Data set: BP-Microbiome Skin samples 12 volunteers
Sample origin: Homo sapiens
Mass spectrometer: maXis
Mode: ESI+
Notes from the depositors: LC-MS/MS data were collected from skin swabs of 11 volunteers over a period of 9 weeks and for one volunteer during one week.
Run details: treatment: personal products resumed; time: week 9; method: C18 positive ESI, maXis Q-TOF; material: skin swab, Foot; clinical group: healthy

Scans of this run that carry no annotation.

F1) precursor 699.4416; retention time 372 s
113.8398 29
133.0839 23
167.1030 23
173.1196 26
191.9358 38
209.1291 27
218.0800 25
313.9584 24
315.1748 24
508.2863 25
515.1666 28
696.4410 26
697.4179 33
699.4448 100

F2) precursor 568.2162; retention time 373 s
105.0365 19
125.0583 23
149.0603 65
193.0847 100
205.1579 23
261.1956 18
290.1720 18
297.2325 20
319.0085 19
341.1042 56
445.2813 19
517.3436 19
533.3430 18
565.3191 21

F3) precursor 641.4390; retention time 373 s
137.1358 100
163.1472 50
183.1218 49
213.0918 49
227.1346 55
229.1283 55
239.1474 54
281.1611 50
317.1719 52
605.4183 59
623.4265 75
624.4273 51
639.4386 68
641.4345 62

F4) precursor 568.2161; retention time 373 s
99.0808 15
149.0595 100
187.1438 17
193.0856 16
208.1356 16
238.1494 15
241.1066 14
263.1946 14
272.0923 15
341.1007 29
341.1594 15
341.2108 20
454.1806 15
565.3026 17

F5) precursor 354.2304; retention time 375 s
109.1031 88
121.0648 58
183.1837 56
211.2030 100
212.2078 64
227.1206 64
229.2066 75
230.2401 54
252.1670 60
261.1604 69
285.1754 90
295.0450 66
303.2277 75
317.2393 65

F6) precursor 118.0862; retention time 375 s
95.0291 2
118.0863 100

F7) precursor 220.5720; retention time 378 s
105.0353 100
147.8874 2
159.0563 10
163.0777 23
179.0025 16
184.1104 14
197.0139 15
215.0293 17
218.0624 21

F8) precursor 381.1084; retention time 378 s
109.0968 26
127.0402 32
191.1207 47
211.0885 46
295.2601 37
307.1031 28
323.3192 25
324.1347 47
330.2728 28
356.9090 37
359.2337 24
365.2684 40
379.1978 38
381.1064 100

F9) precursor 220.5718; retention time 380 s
101.0813 62
105.0324 94
149.9857 51
160.9849 43
163.0826 33
197.0150 58
197.0477 34
200.0589 61
209.0369 38
209.0596 98
211.0276 19
215.0258 92
218.0681 100

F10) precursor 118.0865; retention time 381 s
117.0543 13
118.0068 19
118.0863 100

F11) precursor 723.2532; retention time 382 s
125.0985 26
163.0855 21
213.1618 17
225.1440 21
261.1831 21
311.1438 21
377.1609 19
381.1070 100
382.1136 21
401.3093 18
503.2619 25
545.1448 17
699.6270 17
721.4876 20

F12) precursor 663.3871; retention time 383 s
151.1081 23
164.0796 36
191.1063 26
255.2195 25
256.2049 22
280.1790 21
294.3047 23
317.1794 27
334.2045 23
365.1344 100
441.3307 22
442.7936 23
585.2578 22
629.4702 24

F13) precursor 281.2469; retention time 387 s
83.0495 64
91.0524 51
95.0833 92
97.1021 75
99.0431 74
101.0633 50
123.1141 51
133.1014 63
139.1507 91
147.1136 63
149.0253 100
149.1301 58
155.1024 62
281.2510 62

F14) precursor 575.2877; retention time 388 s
143.1110 25
193.1204 25
213.1150 29
227.1276 25
305.0858 35
323.2297 25
331.1873 25
358.2772 30
371.2345 33
371.2882 29
413.2516 27
455.3335 30
572.3823 27
575.2848 100

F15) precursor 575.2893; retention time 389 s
99.0807 78
133.0885 100
149.0255 81
205.0839 82
228.1364 70
282.1954 77
301.1572 73
424.2430 72
449.2163 72
455.3379 83
456.3268 74
483.3103 74
538.3426 78
557.3423 94

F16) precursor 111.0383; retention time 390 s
98.9581 100
99.0138 98
100.9015 14
108.0197 82
108.9017 21

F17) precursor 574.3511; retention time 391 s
149.0221 73
189.1135 68
191.1352 46
205.0877 68
227.1255 100
228.1693 44
279.1561 46
301.1499 43
316.0576 45
371.1659 44
371.2383 42
415.2372 54
541.3330 57
557.3371 45

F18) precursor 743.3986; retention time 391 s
140.0643 22
165.1276 23
227.1272 29
249.1548 23
395.2586 26
399.2365 22
421.2999 22
452.2760 23
483.3682 100
484.3632 33
485.3826 29
644.5076 30
689.4153 22
731.8635 22

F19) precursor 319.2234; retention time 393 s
97.1059 39
111.0844 38
113.0584 14
135.1164 14
157.1216 44
254.1181 39
271.0797 26
279.1445 54
283.2537 54
284.2526 43
287.3073 30
301.2747 35
316.0292 29
319.2207 100

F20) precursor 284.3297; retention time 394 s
99.1183 9
111.0824 14
135.1119 9
157.1241 12
161.1338 14
163.1513 10
189.1178 14
195.1771 11
213.1730 10
216.9248 8
237.2666 10
238.8461 10
264.8968 9
284.3296 100

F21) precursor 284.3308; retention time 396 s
80.9524 21
83.0858 10
85.1056 17
90.9785 8
107.0859 13
156.0894 9
191.1078 7
193.1579 6
220.9162 7
265.2530 13
265.3113 11
266.2530 15
267.2382 10
284.3304 100

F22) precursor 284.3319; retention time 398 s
79.9486 7
95.0891 10
101.0633 8
109.1010 8
111.0804 7
116.8544 7
167.1494 6
181.1580 7
187.1302 9
219.2147 6
239.1444 6
247.2384 11
275.2394 7
284.3312 100

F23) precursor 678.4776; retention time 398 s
121.1042 37
147.0787 30
177.9376 28
181.0536 25
187.1139 33
222.0938 26
268.2693 25
269.1361 24
291.2296 27
475.3372 34
558.4150 27
600.4700 26
641.4099 27
678.4835 100

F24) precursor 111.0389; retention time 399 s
98.5130 100
99.5344 47
103.7064 9
108.5162 46

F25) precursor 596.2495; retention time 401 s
105.0347 22
140.0644 19
149.0587 74
150.0618 22
163.0736 100
163.1107 21
164.0744 36
193.0850 42
248.7974 20
317.6927 26
341.1030 48
369.1358 41
399.1399 20
559.4489 23

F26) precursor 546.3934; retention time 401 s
133.0908 56
177.1112 56
187.1492 91
189.1315 53
201.1488 52
227.1287 54
245.1388 61
294.1612 53
449.3049 55
453.4819 62
490.3237 53
509.3495 58
511.3341 88
546.3979 100

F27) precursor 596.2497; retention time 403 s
131.0667 18
149.0622 34
163.0738 100
193.0860 20
193.1178 21
227.1347 21
228.1604 22
243.1513 20
263.2398 20
290.1721 19
293.2516 19
341.1067 26
369.1361 23
593.3708 41

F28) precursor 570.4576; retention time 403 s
99.1184 48
128.1518 41
133.0816 44
140.0738 40
187.1057 43
201.1544 41
227.1646 43
245.1330 42
355.2848 44
417.3191 49
461.2662 48
553.3531 42
567.3827 50
570.4530 100

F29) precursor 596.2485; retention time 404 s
149.0604 48
163.0753 100
164.0785 19
193.0863 18
221.1175 24
224.1276 10
341.0999 28
342.1062 15
369.1347 37
370.1361 13
579.2283 20
593.3340 11
593.8970 11
596.2440 13

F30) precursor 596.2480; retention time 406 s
143.1133 30
149.0605 59
163.0749 100
164.0757 32
175.1483 25
183.0948 26
191.1104 46
194.0899 27
299.2665 27
341.1046 38
424.3246 27
427.7549 28
563.3956 29
594.3620 31

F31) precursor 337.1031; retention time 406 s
119.0868 42
141.9433 34
151.0907 52
165.0944 13
219.1380 25
247.0725 54
270.9751 46
273.1786 18
275.1238 31
288.8899 46
319.2818 41
321.2810 31
335.1495 43
337.1049 100

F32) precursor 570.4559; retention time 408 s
119.0846 36
133.0857 51
170.1074 31
175.0982 28
177.1057 27
223.0930 26
342.7728 25
345.2025 27
390.0627 31
444.3166 32
472.2947 26
551.4321 31
553.4357 37
570.4496 100

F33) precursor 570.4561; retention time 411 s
117.0952 15
125.0317 13
133.0873 54
161.1238 13
227.1346 13
227.2395 13
263.2333 13
382.2737 13
387.2570 13
426.9990 13
553.4299 64
554.4282 18
555.4453 24
570.4571 100

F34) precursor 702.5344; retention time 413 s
89.0591 15
113.1367 11
133.0864 21
139.1460 9
177.0847 10
189.0850 10
190.0950 10
227.1255 12
249.1329 9
437.2200 13
510.4128 9
685.5239 18
700.4359 10
702.5356 100

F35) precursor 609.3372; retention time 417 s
105.0671 8
181.0455 11
209.1060 8
219.2087 9
225.1674 11
286.0117 9
288.1370 10
295.7110 10
295.8888 8
427.3563 8
550.0329 9
583.8342 9
607.3224 9
609.3416 100

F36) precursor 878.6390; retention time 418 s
89.0584 62
107.0838 33
133.0813 40
140.0658 39
177.1117 100
183.2132 38
267.1957 33
331.3320 32
351.2567 34
479.1455 34
610.3499 32
752.0223 32
861.6209 47
878.6444 93

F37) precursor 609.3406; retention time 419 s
133.0861 13
177.1244 17
243.1480 15
249.1549 14
267.1535 17
297.1554 15
312.2769 14
317.1896 13
350.9550 13
477.3110 19
483.3102 15
489.1489 13
607.3281 48
609.3362 100

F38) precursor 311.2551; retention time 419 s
107.0817 24
109.0968 19
123.0788 29
162.0992 21
175.1141 22
175.9543 22
219.1116 30
233.1842 14
241.9685 28
262.9398 15
265.1525 20
265.2464 28
295.2941 21
311.2542 100

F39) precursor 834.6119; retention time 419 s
133.0848 38
147.0810 24
172.1202 25
177.1145 41
294.1610 26
305.1794 25
423.2484 23
508.4071 24
562.2967 24
720.4160 28
817.6394 27
819.5903 34
832.5100 24
834.6162 100

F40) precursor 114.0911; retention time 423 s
103.0072 25
114.0918 100

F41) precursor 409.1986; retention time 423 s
100.0849 20
123.0833 15
127.0806 18
149.1351 19
151.1079 14
219.1411 15
305.2422 14
363.4131 15
372.7185 13
374.2168 12
376.3426 14
390.2831 16
393.2851 17
409.1983 100

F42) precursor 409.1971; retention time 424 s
97.1002 24
101.0594 16
137.0715 21
155.1421 18
165.0587 16
170.0662 16
227.1826 14
271.2339 15
283.1915 16
292.1973 15
320.0924 14
328.7680 14
339.3077 15
409.2012 100

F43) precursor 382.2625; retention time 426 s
81.0705 47
89.0601 55
133.1023 48
142.1851 53
145.0318 48
145.1252 61
162.0867 48
163.1514 49
188.1051 52
239.2371 51
251.0886 53
348.2605 50
363.3049 100
364.2093 49

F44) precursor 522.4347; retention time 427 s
131.0348 23
133.0903 32
143.1063 21
154.1705 23
155.1050 21
201.2165 24
265.1819 21
305.2492 22
317.2500 23
327.2029 28
505.4379 23
507.3683 24
509.3959 100
520.3278 23

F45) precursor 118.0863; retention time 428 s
87.4952 20
91.0543 10
118.0891 100

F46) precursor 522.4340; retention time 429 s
145.1220 72
157.1211 23
243.1509 23
245.1142 25
289.2375 66
289.2990 29
340.2802 22
349.1847 22
383.2965 27
400.8510 23
433.3415 26
505.4136 39
506.4304 23
509.3984 100

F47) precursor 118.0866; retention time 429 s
118.0861 100
118.1364 4
118.4370 3

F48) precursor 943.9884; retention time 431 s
150.1077 59
238.9476 50
301.1887 50
318.2137 61
367.1819 48
391.1003 48
431.2694 63
483.1049 48
493.0919 49
545.3159 57
631.3811 52
681.4839 53
908.2639 51
943.9877 100

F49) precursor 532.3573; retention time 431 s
78.0545 41
89.0603 39
159.1165 40
197.2265 53
235.1311 40
245.1391 62
387.2140 55
409.2021 42
435.2707 68
435.3665 100
435.4324 38
452.3961 76
453.3990 41
513.3544 58

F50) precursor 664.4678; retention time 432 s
125.0628 55
158.9961 57
170.1646 58
171.1073 66
173.0552 52
205.1238 56
295.1781 74
365.2418 56
519.9061 69
579.1128 52
612.4293 53
621.1530 53
661.4485 75
664.4681 100

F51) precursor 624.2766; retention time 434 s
133.0976 16
143.0824 18
157.0967 17
163.0751 100
164.0743 46
189.0959 17
205.1094 21
231.1185 19
253.1779 16
337.1103 19
369.1333 30
397.2015 19
545.3988 30
622.0220 21

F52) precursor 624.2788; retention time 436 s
95.0833 24
105.0348 23
105.0712 26
110.1040 22
163.0750 70
164.0760 26
165.1021 26
175.1167 27
177.1138 54
261.1152 29
427.1631 26
540.4476 21
545.4069 100
546.4140 27

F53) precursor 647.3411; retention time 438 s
95.0872 17
123.0788 15
128.0212 16
149.1447 18
152.1139 16
162.0967 17
193.1246 17
301.1299 15
527.3823 22
550.7792 22
598.2213 17
640.2632 15
644.4449 15
647.3392 100

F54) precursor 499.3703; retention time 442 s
133.0879 100
166.0869 46
199.1226 33
221.1377 31
265.1689 38
304.2529 31
362.7271 31
395.2269 34
482.3470 35
482.4006 42
490.8615 100
491.3599 33
497.3577 53
499.3711 40

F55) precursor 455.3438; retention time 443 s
102.0710 64
133.0849 59
217.1033 55
231.1365 58
244.1532 59
254.1435 53
276.1535 74
285.2824 97
305.7978 63
340.2051 54
436.3700 50
439.3233 54
446.8242 100
455.3443 77

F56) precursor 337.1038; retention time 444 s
139.1435 26
141.0872 23
151.0931 26
191.1790 35
200.0195 25
215.1424 31
235.1309 36
240.2336 27
243.2099 27
277.2115 29
283.1663 26
303.2238 28
319.2781 30
337.1052 100

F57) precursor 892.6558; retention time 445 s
128.1179 54
131.0734 53
133.0879 70
155.1222 50
229.9655 60
277.1852 55
310.2918 61
415.1207 50
421.3325 56
615.4287 52
854.9468 50
889.5162 69
889.5866 61
892.6571 100

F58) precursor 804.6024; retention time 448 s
89.0576 22
113.0649 32
163.0651 21
186.1282 22
210.9991 25
236.1687 25
256.2238 22
277.2583 20
312.2842 24
361.2411 21
415.7936 29
752.4482 25
784.6918 25
804.6043 100

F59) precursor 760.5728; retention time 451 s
113.0606 42
117.0973 46
133.0907 58
137.0971 49
201.1741 71
232.8899 50
293.2209 44
401.2371 47
423.3262 47
432.2772 50
447.7806 50
733.9625 43
758.4689 46
760.5640 100

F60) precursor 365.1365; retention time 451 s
90.9765 45
121.8359 28
151.0974 71
161.0254 62
179.0956 35
226.9548 33
238.1002 39
251.0916 32
253.0863 50
255.2096 41
317.2250 34
322.3190 51
363.2310 44
365.1352 100
